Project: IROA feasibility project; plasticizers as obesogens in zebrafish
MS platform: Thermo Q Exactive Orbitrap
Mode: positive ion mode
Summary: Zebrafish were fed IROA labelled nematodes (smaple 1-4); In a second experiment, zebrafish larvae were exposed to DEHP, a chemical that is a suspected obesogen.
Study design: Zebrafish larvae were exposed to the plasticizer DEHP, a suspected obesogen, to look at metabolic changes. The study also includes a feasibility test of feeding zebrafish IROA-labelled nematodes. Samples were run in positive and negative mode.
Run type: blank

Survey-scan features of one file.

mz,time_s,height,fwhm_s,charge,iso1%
144.961,273,3.2e4,192,-,-
70.514,273,1.8e4,2,-,-
125.965,274,1.7e4,2,-,-
82.022,274,1.8e4,6,-,-
102.535,277,2.6e4,6,-,-
88.076,278,1.2e5,12,-,-
97.028,279,6.6e4,89,-,-
85.028,280,3.0e4,71,-,-
103.061,281,1.9e4,30,-,-
115.039,281,1.6e4,19,-,-
88.076,281,1.2e5,9,-,-
190.002,281,5.6e4,256,-,-
113.023,281,2.4e4,280,-,-
125.965,281,1.9e4,7,-,-
82.022,281,1.7e4,6,-,-
112.006,283,2.2e4,277,-,-
82.022,283,1.7e4,5,-,-
88.952,284,2.1e4,189,-,-
79.520,284,6.7e4,11,-,-
102.535,286,2.7e4,8,-,-
88.076,289,1.2e5,1,-,-
116.011,289,1.8e4,17,-,-
194.943,289,2.1e4,206,-,-
79.520,290,8.1e4,8,-,-
90.020,290,7.8e4,355,-,-
104.523,290,2.9e4,1,-,-
102.020,290,2.8e4,1,-,-
102.535,290,2.7e4,6,-,-
93.015,290,2.4e4,1,-,-
113.529,290,1.9e4,1,-,-
132.040,290,1.7e4,103,-,-
123.044,291,7.2e4,340,-,-
126.998,291,5.2e4,210,-,-
88.076,292,1.2e5,4,-,-
138.991,293,2.1e4,157,-,-
117.966,293,1.7e4,120,-,-
104.519,293,1.8e4,23,-,-
82.022,293,1.6e4,2,-,-
125.032,294,3.1e4,315,-,-
99.003,295,7.1e4,227,-,-
